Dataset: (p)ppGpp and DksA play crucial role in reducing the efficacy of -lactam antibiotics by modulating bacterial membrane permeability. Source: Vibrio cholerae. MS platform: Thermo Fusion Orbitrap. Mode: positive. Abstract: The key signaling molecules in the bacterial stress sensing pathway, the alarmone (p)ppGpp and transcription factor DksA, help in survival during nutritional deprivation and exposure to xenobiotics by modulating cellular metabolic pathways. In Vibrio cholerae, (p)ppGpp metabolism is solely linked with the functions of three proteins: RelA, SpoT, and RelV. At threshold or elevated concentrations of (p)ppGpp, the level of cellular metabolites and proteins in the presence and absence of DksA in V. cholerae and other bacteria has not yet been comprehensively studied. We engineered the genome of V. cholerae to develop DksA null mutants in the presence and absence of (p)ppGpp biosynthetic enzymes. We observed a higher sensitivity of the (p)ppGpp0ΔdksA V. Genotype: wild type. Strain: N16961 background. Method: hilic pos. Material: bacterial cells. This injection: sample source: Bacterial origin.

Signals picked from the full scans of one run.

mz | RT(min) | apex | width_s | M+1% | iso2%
542.5147 | 10.11 | 6.1e3 | 18 | - | -
125.0962 | 10.11 | 5.9e3 | 21 | - | -
96.9279 | 10.17 | 2.5e4 | 817 | - | -
472.5765 | 10.17 | 7.8e3 | 254 | - | -
684.2029 | 10.17 | 6.9e3 | 78 | - | -
584.6093 | 10.17 | 5.9e3 | 103 | - | -
141.0911 | 10.23 | 6.1e3 | 14 | - | -
138.0551 | 10.23 | 5.9e3 | 43 | - | -
494.6056 | 10.26 | 6.0e3 | 73 | - | -
434.6498 | 10.26 | 5.9e3 | 85 | - | -
457.2718 | 10.26 | 5.8e3 | 20 | - | -
424.6968 | 10.29 | 9.7e3 | 417 | - | -
323.2987 | 10.29 | 6.8e3 | 98 | - | -
186.1601 | 10.32 | 8.4e3 | 121 | - | -
269.2476 | 10.32 | 6.3e3 | 30 | - | -
235.1904 | 10.35 | 7.7e3 | 396 | - | -
289.7772 | 10.35 | 6.8e3 | 32 | - | -
218.8660 | 10.35 | 6.0e3 | 50 | - | -
168.8622 | 10.38 | 2.2e4 | 662 | - | -
207.1744 | 10.38 | 5.8e3 | 39 | - | -
374.6860 | 10.41 | 9.0e3 | 243 | - | -
510.6765 | 10.41 | 8.3e3 | 30 | - | -
143.0816 | 10.41 | 6.0e3 | 75 | - | -
337.3143 | 10.44 | 9.2e3 | 206 | - | -
83.0857 | 10.44 | 7.7e3 | 192 | - | -
572.6770 | 10.44 | 7.6e3 | 202 | - | -
306.2640 | 10.47 | 6.5e3 | 30 | - | -
544.5120 | 10.47 | 6.2e3 | 16 | - | -
596.7034 | 10.50 | 5.8e3 | 23 | - | -
106.0864 | 10.53 | 5.9e3 | 80 | - | -
195.1228 | 10.59 | 1.3e4 | 20 | - | -
402.6680 | 10.62 | 9.5e3 | 279 | - | -
75.0999 | 10.62 | 6.9e3 | 23 | - | -
331.0449 | 10.62 | 6.2e3 | 20 | - | -
110.0714 | 10.62 | 6.2e3 | 169 | - | -
326.7379 | 10.65 | 1.9e4 | 584 | - | -
200.1839 | 10.68 | 6.2e3 | 30 | - | -
390.7179 | 10.68 | 5.7e3 | 23 | - | -
388.7201 | 10.71 | 9.4e3 | 243 | - | -
179.0638 | 10.71 | 7.8e3 | 39 | - | -
324.7584 | 10.71 | 6.6e3 | 11 | - | -
157.1700 | 10.74 | 8.1e4 | 39 | - | -
297.2401 | 10.74 | 9.5e3 | 265 | - | -
195.1226 | 10.77 | 1.5e4 | 11 | - | -
125.0962 | 10.77 | 5.9e3 | 18 | - | -
166.0517 | 10.77 | 5.8e3 | 71 | - | -
250.8079 | 10.80 | 2.8e4 | 776 | - | -
142.0864 | 10.80 | 5.8e3 | 12 | - | -
158.1733 | 10.83 | 9.5e3 | 27 | - | -
414.6180 | 10.83 | 6.9e3 | 176 | - | -
536.6035 | 10.83 | 6.4e3 | 23 | - | -
147.1129 | 10.83 | 6.0e3 | 62 | - | -
355.0115 | 10.86 | 6.4e3 | 137 | - | -
118.0652 | 10.86 | 6.1e3 | 23 | - | -
107.0856 | 10.89 | 6.5e3 | 218 | - | -
484.5559 | 10.95 | 8.7e3 | 533 | - | -
562.6272 | 10.95 | 7.0e3 | 140 | - | -
128.1071 | 10.95 | 6.9e3 | 30 | - | -
558.5852 | 10.97 | 6.9e3 | 199 | - | -
209.1536 | 10.97 | 6.3e3 | 51 | - | -
570.6796 | 11.00 | 7.1e3 | 238 | - | -
252.8055 | 11.03 | 1.3e4 | 629 | - | -
584.6091 | 11.03 | 6.6e3 | 28 | - | -
145.1336 | 11.06 | 6.9e3 | 172 | - | -
132.1496 | 11.09 | 6.7e3 | 124 | - | -
171.1016 | 11.09 | 6.4e3 | 39 | - | -
306.2639 | 11.12 | 7.3e3 | 99 | - | -
195.1229 | 11.15 | 1.5e4 | 25 | - | -
287.7799 | 11.15 | 8.1e3 | 162 | - | -
138.0550 | 11.15 | 5.8e3 | 11 | - | -
390.6600 | 11.18 | 7.0e3 | 204 | - | -
141.1135 | 11.21 | 6.3e3 | 27 | - | -
124.0870 | 11.21 | 6.3e3 | 44 | - | -
111.0806 | 11.21 | 6.0e3 | 107 | - | -
308.7720 | 11.24 | 1.2e4 | 366 | - | -
378.6809 | 11.27 | 8.6e3 | 247 | - | -
536.6034 | 11.27 | 6.3e3 | 12 | - | -
195.1228 | 11.30 | 1.3e4 | 11 | - | -
111.0918 | 11.30 | 8.0e3 | 442 | - | -
141.0659 | 11.30 | 6.1e3 | 76 | - | -
218.8660 | 11.33 | 5.8e3 | 27 | - | -
197.1536 | 11.33 | 5.7e3 | 80 | - | -
212.8423 | 11.36 | 7.3e3 | 53 | - | -
69.0449 | 11.36 | 7.1e3 | 247 | - | -
420.6730 | 11.36 | 6.6e3 | 41 | - | -
286.8027 | 11.36 | 6.2e3 | 76 | - | -
102.1278 | 11.36 | 6.1e3 | 28 | - | -
474.6031 | 11.39 | 5.9e3 | 50 | - | -
215.1255 | 11.39 | 5.8e3 | 43 | - | -
137.0652 | 11.39 | 5.8e3 | 41 | - | -
141.0911 | 11.42 | 7.2e3 | 87 | - | -
142.0863 | 11.45 | 6.8e3 | 57 | - | -
106.0652 | 11.45 | 5.7e3 | 94 | - | -
450.7205 | 11.48 | 8.1e3 | 261 | - | -
398.6440 | 11.48 | 6.1e3 | 178 | - | -
268.8314 | 11.51 | 1.5e4 | 742 | - | -
263.2494 | 11.51 | 1.1e4 | 259 | - | -
101.1074 | 11.51 | 6.2e3 | 43 | - | -
348.0704 | 11.51 | 5.8e3 | 18 | - | -
199.2057 | 11.54 | 1.1e4 | 737 | - | -
460.6264 | 11.54 | 8.0e3 | 353 | - | -
442.6549 | 11.54 | 6.1e3 | 35 | - | -
508.6792 | 11.57 | 6.2e3 | 11 | - | -
371.1013 | 11.57 | 5.9e3 | 21 | - | -
195.1228 | 11.60 | 1.5e4 | 14 | - | -
158.9965 | 11.60 | 7.4e3 | 147 | - | -
106.0864 | 11.60 | 6.9e3 | 30 | - | -
376.7880 | 11.63 | 7.1e3 | 380 | - | -
221.1536 | 11.63 | 6.9e3 | 119 | - | -
544.6558 | 11.63 | 6.1e3 | 163 | - | -
500.6269 | 11.63 | 5.8e3 | 64 | - | -
584.6092 | 11.66 | 6.4e3 | 37 | - | -
141.0053 | 11.66 | 6.0e3 | 39 | - | -
355.0115 | 11.66 | 5.8e3 | 41 | - | -
388.3422 | 11.71 | 7.5e3 | 318 | - | -
113.0598 | 11.71 | 6.0e3 | 25 | - | -
127.0754 | 11.71 | 6.0e3 | 21 | - | -
456.6316 | 11.74 | 6.0e3 | 46 | - | -
532.5613 | 11.77 | 7.3e3 | 23 | - | -
334.3034 | 11.80 | 7.1e3 | 309 | - | -
183.1016 | 11.80 | 6.2e3 | 43 | - | -
124.0587 | 11.80 | 6.0e3 | 137 | - | -
426.6943 | 11.83 | 1.0e4 | 382 | - | -
392.6577 | 11.83 | 9.1e3 | 272 | - | -
79.9899 | 11.83 | 6.8e3 | 32 | - | -
348.7849 | 11.83 | 5.8e3 | 57 | - | -
146.1652 | 11.86 | 3.2e4 | 719 | - | -
510.6766 | 11.86 | 6.6e3 | 60 | - | -
544.5119 | 11.86 | 5.9e3 | 206 | - | -
520.6294 | 11.86 | 5.7e3 | 57 | - | -
289.7772 | 11.89 | 6.6e3 | 41 | - | -
350.7642 | 11.92 | 1.4e4 | 465 | - | -
314.7876 | 11.92 | 1.4e4 | 329 | - | -
269.2476 | 11.95 | 6.3e3 | 41 | - | -
195.1228 | 11.98 | 1.1e4 | 18 | - | -
137.0459 | 11.98 | 6.5e3 | 140 | - | -
116.1071 | 11.98 | 6.2e3 | 20 | - | -
133.1336 | 11.98 | 5.9e3 | 12 | - | -
289.2738 | 12.01 | 3.1e4 | 772 | 24 | -
141.1136 | 12.01 | 5.7e3 | 78 | - | -
170.1176 | 12.04 | 7.5e3 | 101 | - | -
195.1228 | 12.13 | 1.4e4 | 23 | - | -
356.7722 | 12.13 | 5.7e3 | 32 | - | -
171.1016 | 12.16 | 6.7e3 | 90 | - | -
372.3191 | 12.16 | 6.4e3 | 181 | - | -
229.1435 | 12.16 | 6.0e3 | 27 | - | -
191.1278 | 12.16 | 5.7e3 | 41 | - | -
144.0656 | 12.16 | 5.7e3 | 32 | - | -
212.8423 | 12.19 | 7.4e3 | 135 | - | -
126.0550 | 12.19 | 7.1e3 | 137 | - | -
482.6553 | 12.19 | 6.2e3 | 25 | - | -
394.3469 | 12.19 | 5.8e3 | 144 | - | -
488.5505 | 12.25 | 6.0e3 | 92 | - | -
324.7405 | 12.28 | 2.4e4 | 606 | - | -
252.8627 | 12.28 | 7.1e3 | 377 | - | -
450.6159 | 12.28 | 6.5e3 | 18 | - | -
380.6726 | 12.31 | 7.2e3 | 110 | - | -
323.2986 | 12.31 | 6.0e3 | 28 | - | -
179.1278 | 12.31 | 5.8e3 | 99 | - | -
684.2028 | 12.31 | 5.8e3 | 50 | - | -
454.6050 | 12.34 | 6.8e3 | 37 | - | -
289.1412 | 12.34 | 6.4e3 | 82 | - | -
355.0115 | 12.34 | 6.0e3 | 30 | - | -
276.8316 | 12.37 | 1.1e4 | 403 | - | -
263.2494 | 12.39 | 1.0e4 | 105 | - | -
179.0638 | 12.42 | 5.8e3 | 94 | - | -
270.8850 | 12.45 | 8.6e3 | 481 | - | -
328.7356 | 12.48 | 8.4e3 | 453 | - | -
138.0550 | 12.48 | 7.9e3 | 140 | - | -
213.1849 | 12.48 | 7.1e3 | 194 | - | -
444.4049 | 12.48 | 6.9e3 | 204 | - | -
145.0972 | 12.51 | 7.1e3 | 153 | - | -
141.0053 | 12.51 | 6.8e3 | 44 | - | -
320.8401 | 12.54 | 5.8e3 | 14 | - | -
209.1536 | 12.57 | 7.2e3 | 101 | - | -
195.1228 | 12.60 | 1.4e4 | 11 | - | -
562.6273 | 12.60 | 7.7e3 | 94 | - | -
167.0485 | 12.60 | 7.1e3 | 352 | - | -
406.7436 | 12.60 | 6.3e3 | 37 | - | -
306.2639 | 12.63 | 5.9e3 | 37 | - | -
195.1228 | 12.69 | 1.4e4 | 16 | - | -
116.1071 | 12.69 | 6.3e3 | 69 | - | -
332.1624 | 12.69 | 6.2e3 | 35 | - | -
124.0587 | 12.69 | 6.1e3 | 45 | - | -
126.0663 | 12.69 | 6.0e3 | 23 | - | -
289.7771 | 12.69 | 6.0e3 | 39 | - | -
371.1014 | 12.69 | 5.9e3 | 18 | - | -
352.7618 | 12.75 | 9.2e3 | 137 | - | -
294.7899 | 12.75 | 6.9e3 | 50 | - | -
162.0762 | 12.78 | 7.2e3 | 27 | - | -
287.7799 | 12.78 | 7.1e3 | 100 | - | -
520.6294 | 12.78 | 6.8e3 | 37 | - | -
248.1856 | 12.78 | 5.9e3 | 12 | - | -
111.0666 | 12.78 | 5.8e3 | 43 | - | -
360.7091 | 12.81 | 6.6e3 | 114 | - | -
170.1176 | 12.84 | 6.1e3 | 119 | - | -
558.5853 | 12.87 | 7.8e3 | 36 | - | -
252.9189 | 12.87 | 5.9e3 | 78 | - | -
199.1917 | 12.90 | 9.6e3 | 558 | - | -
173.1172 | 12.93 | 6.7e3 | 37 | - | -
182.0319 | 12.93 | 6.1e3 | 16 | - | -
97.0762 | 12.93 | 5.9e3 | 21 | - | -
408.7410 | 12.96 | 7.0e3 | 69 | - | -
107.0856 | 12.96 | 5.7e3 | 34 | - | -
508.6792 | 12.99 | 5.9e3 | 94 | - | -
239.1490 | 12.99 | 5.8e3 | 62 | - | -
510.6767 | 13.02 | 7.1e3 | 94 | - | -
170.1288 | 13.02 | 6.4e3 | 89 | - | -
234.8399 | 13.02 | 6.4e3 | 209 | - | -
195.1228 | 13.05 | 1.3e4 | 14 | - | -
200.1839 | 13.05 | 6.5e3 | 192 | - | -
289.1412 | 13.07 | 6.5e3 | 151 | - | -
684.2029 | 13.07 | 6.3e3 | 68 | - | -
118.0652 | 13.07 | 6.0e3 | 22 | - | -
482.6553 | 13.10 | 5.8e3 | 12 | - | -
201.0264 | 13.13 | 5.9e3 | 83 | - | -
177.0547 | 13.13 | 5.8e3 | 7 | - | -
207.1591 | 13.13 | 5.8e3 | 98 | - | -
139.1482 | 13.16 | 1.2e4 | 767 | - | -
132.1496 | 13.16 | 7.6e3 | 306 | - | -
360.9780 | 13.22 | 5.9e3 | 36 | - | -
203.0811 | 13.29 | 4.2e4 | 7 | - | -
162.0761 | 13.29 | 6.3e3 | 22 | - | -
588.6511 | 13.29 | 5.8e3 | 34 | - | -
355.0115 | 13.32 | 5.7e3 | 68 | - | -
378.6753 | 13.34 | 6.0e3 | 23 | - | -
175.1329 | 13.40 | 1.7e4 | 123 | - | -
89.0599 | 13.40 | 1.4e4 | 606 | - | -
537.1658 | 13.43 | 7.4e3 | 330 | - | -
236.8315 | 13.43 | 6.5e3 | 259 | - | -
287.7799 | 13.49 | 6.7e3 | 163 | - | -
97.0762 | 13.49 | 6.2e3 | 30 | - | -
474.6030 | 13.52 | 6.3e3 | 158 | - | -
79.9898 | 13.52 | 6.3e3 | 18 | - | -
195.1226 | 13.61 | 1.1e4 | 12 | - | -
118.0945 | 13.61 | 8.3e3 | 723 | - | -
202.1074 | 13.64 | 7.2e3 | 37 | - | -
209.1537 | 13.64 | 6.9e3 | 52 | - | -
390.6600 | 13.64 | 6.4e3 | 73 | - | -
323.2987 | 13.64 | 5.8e3 | 139 | - | -
200.1281 | 13.70 | 8.1e3 | 691 | - | -
348.7592 | 13.70 | 6.9e3 | 14 | - | -
195.1228 | 13.73 | 1.3e4 | 18 | - | -
414.6181 | 13.76 | 6.3e3 | 129 | - | -
141.0659 | 13.79 | 6.4e3 | 92 | - | -
290.2691 | 13.82 | 8.6e3 | 106 | - | -
294.7899 | 13.85 | 7.5e3 | 186 | - | -
544.6558 | 13.85 | 6.4e3 | 14 | - | -
181.0285 | 13.88 | 6.1e4 | 595 | - | -
165.0509 | 13.88 | 3.9e4 | 698 | - | -
116.1071 | 13.88 | 5.9e3 | 35 | - | -
469.2772 | 13.94 | 5.7e3 | 30 | - | -
142.0863 | 13.97 | 7.1e3 | 449 | - | -
75.0999 | 13.97 | 6.8e3 | 112 | - | -
111.0666 | 13.97 | 6.4e3 | 75 | - | -
248.1857 | 13.99 | 6.0e3 | 71 | - | -
133.0795 | 14.02 | 6.9e3 | 131 | - | -
356.7723 | 14.02 | 6.1e3 | 41 | - | -
114.0551 | 14.02 | 6.0e3 | 50 | - | -
572.6771 | 14.05 | 6.1e3 | 59 | - | -
180.8716 | 14.08 | 6.1e3 | 68 | - | -
79.0544 | 14.08 | 6.1e3 | 14 | - | -
199.0012 | 14.11 | 5.7e3 | 18 | - | -
472.5766 | 14.17 | 6.2e3 | 41 | - | -
166.0517 | 14.17 | 5.8e3 | 37 | - | -
263.2494 | 14.20 | 1.1e4 | 90 | - | -
444.4049 | 14.20 | 6.9e3 | 64 | - | -
190.1074 | 14.23 | 7.2e3 | 76 | - | -
334.8646 | 14.23 | 6.0e3 | 18 | - | -
286.8027 | 14.26 | 6.1e3 | 21 | - | -
326.8514 | 14.29 | 6.1e3 | 162 | - | -
355.0116 | 14.32 | 6.1e3 | 59 | - | -
289.7772 | 14.35 | 6.0e3 | 80 | - | -
181.1223 | 14.35 | 5.8e3 | 123 | - | -
116.0529 | 14.38 | 6.8e3 | 98 | - | -
144.0656 | 14.38 | 6.1e3 | 107 | - | -
195.1229 | 14.47 | 1.4e4 | 23 | - | -
178.1227 | 14.47 | 6.5e3 | 21 | - | -
255.2431 | 14.50 | 7.3e3 | 183 | - | -
173.0921 | 14.50 | 7.0e3 | 100 | - | -
320.8400 | 14.50 | 6.5e3 | 28 | - | -
366.7250 | 14.53 | 6.4e3 | 121 | - | -
137.0458 | 14.53 | 6.2e3 | 44 | - | -
221.1536 | 14.56 | 7.3e3 | 169 | - | -
122.0965 | 14.56 | 6.8e3 | 90 | - | -
310.8203 | 14.56 | 6.2e3 | 34 | - | -
152.0707 | 14.56 | 5.7e3 | 192 | - | -
116.1071 | 14.59 | 6.0e3 | 64 | - | -
378.6752 | 14.59 | 6.0e3 | 85 | - | -
562.6272 | 14.62 | 6.1e3 | 44 | - | -
520.6295 | 14.65 | 5.9e3 | 32 | - | -
177.0547 | 14.65 | 5.7e3 | 28 | - | -
195.1228 | 14.67 | 1.5e4 | 14 | - | -
269.2112 | 14.67 | 9.5e3 | 442 | - | -
199.1329 | 14.67 | 6.6e3 | 112 | - | -
110.0714 | 14.67 | 6.3e3 | 67 | - | -
212.8423 | 14.70 | 6.0e3 | 43 | - | -
306.7399 | 14.73 | 6.5e3 | 32 | - | -
450.6162 | 14.73 | 6.0e3 | 23 | - | -
252.9189 | 14.73 | 6.0e3 | 87 | - | -
294.9294 | 14.76 | 2.5e4 | 515 | - | -
158.0812 | 14.76 | 6.3e3 | 130 | - | -
390.6600 | 14.79 | 6.7e3 | 44 | - | -
170.1176 | 14.79 | 6.5e3 | 21 | - | -
111.0666 | 14.82 | 6.5e3 | 34 | - | -
107.0856 | 14.88 | 6.7e3 | 181 | - | -
392.6519 | 14.91 | 6.0e3 | 115 | - | -
406.7437 | 14.94 | 7.6e3 | 48 | - | -
457.2716 | 14.94 | 7.0e3 | 98 | - | -
346.7405 | 15.00 | 6.5e3 | 69 | - | -
158.9220 | 15.03 | 6.2e3 | 76 | - | -
253.1799 | 15.06 | 7.4e3 | 174 | - | -
394.3469 | 15.06 | 7.0e3 | 66 | - | -
472.5766 | 15.06 | 6.7e3 | 75 | - | -
284.7795 | 15.09 | 6.8e3 | 99 | - | -
372.8300 | 15.09 | 6.5e3 | 128 | - | -
179.0638 | 15.09 | 5.8e3 | 90 | - | -
137.0710 | 15.12 | 7.3e3 | 112 | - | -
286.8027 | 15.12 | 6.0e3 | 28 | - | -
145.1336 | 15.15 | 8.7e3 | 190 | - | -
392.6576 | 15.15 | 7.2e3 | 131 | - | -
177.1122 | 15.15 | 6.9e3 | 124 | - | -
111.0666 | 15.18 | 6.0e3 | 46 | - | -
191.1278 | 15.18 | 5.9e3 | 37 | - | -
262.9780 | 15.24 | 6.2e3 | 288 | - | -
546.6534 | 15.24 | 5.9e3 | 34 | - | -
450.7206 | 15.27 | 6.6e3 | 18 | - | -
141.0053 | 15.30 | 7.7e3 | 165 | - | -
202.1074 | 15.30 | 6.4e3 | 14 | - | -
378.6808 | 15.33 | 6.5e3 | 53 | - | -
536.6034 | 15.36 | 6.4e3 | 59 | - | -
372.3191 | 15.36 | 6.3e3 | 37 | - | -
195.1229 | 15.38 | 1.4e4 | 41 | - | -
488.5507 | 15.38 | 6.2e3 | 25 | - | -
570.6796 | 15.38 | 5.9e3 | 37 | - | -
562.6273 | 15.38 | 5.8e3 | 41 | - | -
171.1016 | 15.41 | 7.3e3 | 249 | - | -
213.1486 | 15.41 | 6.3e3 | 44 | - | -
83.0857 | 15.44 | 7.9e3 | 499 | - | -
183.0615 | 15.47 | 1.6e4 | 472 | - | -
176.0932 | 15.47 | 8.6e3 | 121 | - | -
421.3223 | 15.47 | 6.9e3 | 385 | - | -
163.0390 | 15.47 | 5.9e3 | 53 | - | -
546.6534 | 15.50 | 6.6e3 | 133 | - | -
212.8423 | 15.53 | 7.1e3 | 66 | - | -
684.2029 | 15.53 | 5.8e3 | 11 | - | -
282.8397 | 15.53 | 5.7e3 | 51 | - | -
289.1412 | 15.56 | 5.8e3 | 73 | - | -
460.6265 | 15.56 | 5.8e3 | 124 | - | -
221.1384 | 15.59 | 7.3e3 | 37 | - | -
166.0518 | 15.59 | 7.0e3 | 96 | - | -
378.6752 | 15.59 | 6.2e3 | 16 | - | -
196.9524 | 15.62 | 1.6e4 | 487 | - | -
195.1227 | 15.62 | 1.2e4 | 7 | - | -
388.7202 | 15.62 | 6.2e3 | 53 | - | -
280.9497 | 15.62 | 5.9e3 | 53 | - | -
107.0704 | 15.65 | 2.7e4 | 744 | - | -
239.1490 | 15.65 | 5.8e3 | 41 | - | -
234.9172 | 15.65 | 5.8e3 | 46 | - | -
126.0914 | 15.68 | 5.7e3 | 103 | - | -
306.2640 | 15.71 | 6.8e3 | 215 | - | -
115.0503 | 15.71 | 6.3e3 | 206 | - | -
320.8400 | 15.71 | 6.2e3 | 34 | - | -
145.0972 | 15.74 | 6.8e3 | 179 | - | -
191.1278 | 15.74 | 6.0e3 | 11 | - | -
168.1231 | 15.77 | 7.7e3 | 458 | - | -
201.0264 | 15.80 | 7.9e3 | 236 | - | -
142.1227 | 15.80 | 5.9e3 | 27 | - | -
368.8621 | 15.80 | 5.8e3 | 74 | - | -
181.1224 | 15.83 | 6.2e3 | 57 | - | -
175.1329 | 15.89 | 1.6e4 | 167 | - | -
376.7881 | 15.89 | 5.9e3 | 30 | - | -
180.8716 | 15.89 | 5.8e3 | 34 | - | -
179.1278 | 15.92 | 6.1e3 | 39 | - | -
484.0760 | 15.95 | 7.4e3 | 103 | - | -
126.0663 | 15.95 | 6.0e3 | 142 | - | -
124.0758 | 15.95 | 5.8e3 | 12 | - | -
537.1658 | 15.98 | 7.3e3 | 234 | - | -
200.8939 | 15.98 | 6.1e3 | 21 | - | -
97.0649 | 15.98 | 5.9e3 | 106 | - | -
286.7766 | 16.01 | 6.8e3 | 103 | - | -
85.1013 | 16.03 | 2.6e4 | 776 | - | -
177.0547 | 16.03 | 6.4e3 | 80 | - | -
310.8203 | 16.03 | 5.9e3 | 80 | - | -
195.1228 | 16.09 | 1.6e4 | 25 | - | -
106.0864 | 16.09 | 6.7e3 | 240 | - | -
334.3034 | 16.09 | 5.8e3 | 98 | - | -
124.0244 | 16.12 | 1.0e4 | 423 | - | -
173.0921 | 16.12 | 7.4e3 | 213 | - | -
239.1490 | 16.18 | 6.2e3 | 46 | - | -
158.9220 | 16.24 | 7.3e3 | 16 | - | -
469.2772 | 16.24 | 6.4e3 | 48 | - | -
252.9188 | 16.30 | 7.1e3 | 151 | - | -
378.6808 | 16.30 | 6.0e3 | 52 | - | -
126.0914 | 16.30 | 6.0e3 | 62 | - | -
159.1128 | 16.33 | 1.6e4 | 638 | - | -
229.1435 | 16.33 | 6.5e3 | 20 | - | -
212.8422 | 16.33 | 6.4e3 | 18 | - | -
283.2248 | 16.33 | 6.1e3 | 112 | - | -
323.2987 | 16.33 | 5.8e3 | 43 | - | -
